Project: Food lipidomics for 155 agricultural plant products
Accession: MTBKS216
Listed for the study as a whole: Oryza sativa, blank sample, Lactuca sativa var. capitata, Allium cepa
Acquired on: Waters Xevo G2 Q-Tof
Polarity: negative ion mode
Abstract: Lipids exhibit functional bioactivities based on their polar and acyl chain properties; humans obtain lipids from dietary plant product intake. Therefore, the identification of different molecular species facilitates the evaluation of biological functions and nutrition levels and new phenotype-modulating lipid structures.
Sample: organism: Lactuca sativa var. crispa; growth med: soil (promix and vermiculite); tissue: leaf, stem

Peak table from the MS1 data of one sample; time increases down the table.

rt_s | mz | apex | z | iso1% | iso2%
13 | 180.840 | 7.9e2 | - | - | -
15 | 341.110 | 7.2e3 | - | - | -
15 | 101.025 | 1.8e3 | - | - | -
15 | 161.046 | 1.1e3 | - | - | -
15 | 581.168 | 4.0e3 | 1 | 26 | -
15 | 113.025 | 2.7e3 | - | - | -
16 | 112.988 | 4.8e3 | 1 | 7 | 8
16 | 179.057 | 4.4e3 | 1 | 8 | -
16 | 143.035 | 1.6e3 | - | - | -
16 | 131.035 | 7.9e2 | - | - | -
16 | 429.124 | 7.8e2 | - | - | -
16 | 257.083 | 1.8e3 | - | - | -
16 | 409.128 | 1.4e3 | - | - | -
16 | 387.116 | 1.1e3 | - | - | -
16 | 342.115 | 7.9e2 | - | - | -
17 | 129.020 | 1.4e3 | - | - | -
17 | 219.051 | 1.0e3 | - | - | -
17 | 111.009 | 8.8e2 | - | - | -
18 | 387.156 | 1.3e3 | 1 | 29 | -
18 | 175.024 | 1.2e3 | - | - | -
18 | 173.010 | 9.5e3 | 1 | 9 | -
18 | 142.999 | 5.7e3 | - | - | -
18 | 137.025 | 3.6e3 | - | - | -
18 | 347.028 | 1.4e3 | - | - | -
19 | 339.055 | 4.0e3 | 1 | 20 | -
19 | 367.108 | 1.6e3 | - | - | -
19 | 178.843 | 1.4e3 | - | - | -
19 | 489.088 | 7.5e2 | - | - | -
19 | 213.151 | 7.4e2 | - | - | -
20 | 439.110 | 1.0e3 | - | - | -
24 | 102.948 | 9.4e2 | - | - | -
24 | 182.923 | 8.7e2 | - | - | -
24 | 134.865 | 8.1e2 | - | - | -
25 | 206.975 | 9.4e2 | - | - | -
25 | 180.923 | 1.3e3 | - | - | -
25 | 190.930 | 7.9e2 | - | - | -
25 | 146.939 | 7.7e2 | - | - | -
26 | 180.927 | 1.0e3 | - | - | -
28 | 214.154 | 9.1e2 | - | - | -
28 | 320.718 | 7.5e2 | - | - | -
29 | 213.150 | 5.2e3 | - | - | -
32 | 180.841 | 7.8e2 | - | - | -
34 | 210.947 | 7.4e2 | - | - | -
35 | 178.843 | 1.4e3 | - | - | -
38 | 206.972 | 8.5e2 | - | - | -
43 | 176.843 | 1.0e3 | - | - | -
46 | 176.844 | 1.0e3 | - | - | -
48 | 178.843 | 1.2e3 | - | - | -
50 | 180.840 | 7.6e2 | - | - | -
53 | 219.846 | 8.3e2 | - | - | -
54 | 176.843 | 1.1e3 | - | - | -
55 | 265.147 | 7.9e2 | - | - | -
58 | 176.844 | 8.5e2 | - | - | -
68 | 219.847 | 8.2e2 | - | - | -
70 | 197.809 | 7.4e2 | - | - | -
70 | 275.171 | 9.7e2 | - | - | -
71 | 219.844 | 7.8e2 | - | - | -
72 | 176.843 | 1.2e3 | - | - | -
74 | 219.844 | 1.1e3 | - | - | -
75 | 721.370 | 1.4e3 | - | - | -
76 | 311.169 | 1.2e3 | 1 | 20 | -
77 | 180.840 | 8.1e2 | - | - | -
78 | 311.169 | 1.3e3 | - | - | -
78 | 721.375 | 1.1e3 | 1 | 46 | -
80 | 721.366 | 1.4e3 | - | - | -
84 | 219.844 | 7.3e2 | - | - | -
86 | 178.842 | 1.8e3 | - | - | -
86 | 176.841 | 7.5e2 | - | - | -
87 | 293.179 | 1.1e3 | - | - | -
89 | 638.169 | 9.6e2 | - | - | -
90 | 551.282 | 1.2e3 | - | - | -
90 | 176.844 | 7.4e2 | - | - | -
90 | 576.303 | 1.1e3 | 1 | 12 | -
91 | 176.843 | 9.7e2 | - | - | -
92 | 325.186 | 2.5e3 | 1 | 18 | -
94 | 549.289 | 2.5e3 | 1 | 32 | -
95 | 576.308 | 1.3e3 | - | - | -
96 | 551.287 | 1.1e3 | 1 | 41 | -
96 | 277.214 | 7.8e2 | - | - | -
96 | 559.315 | 7.9e3 | 1 | 36 | -
96 | 513.309 | 2.7e3 | 1 | 20 | 12
96 | 549.285 | 2.1e3 | - | - | -
97 | 576.300 | 1.1e3 | 1 | 41 | -
98 | 221.842 | 9.6e2 | - | - | -
101 | 303.201 | 7.5e2 | - | - | -
103 | 476.275 | 1.3e3 | - | - | -
106 | 271.192 | 6.3e3 | 1 | 17 | -
107 | 339.199 | 1.5e3 | - | - | -
108 | 219.847 | 1.0e3 | - | - | -
108 | 485.283 | 1.5e4 | 1 | 28 | 7
108 | 486.285 | 4.7e3 | 1 | 23 | -
113 | 561.330 | 8.0e2 | - | - | -
115 | 452.276 | 8.4e2 | - | - | -
115 | 452.281 | 1.5e3 | 1 | 32 | -
119 | 176.844 | 1.2e3 | - | - | -
119 | 100.933 | 7.6e2 | - | - | -
119 | 180.841 | 8.8e2 | - | - | -
122 | 285.205 | 8.8e2 | - | - | -
124 | 915.495 | 7.5e2 | - | - | -
127 | 768.449 | 8.5e2 | - | - | -
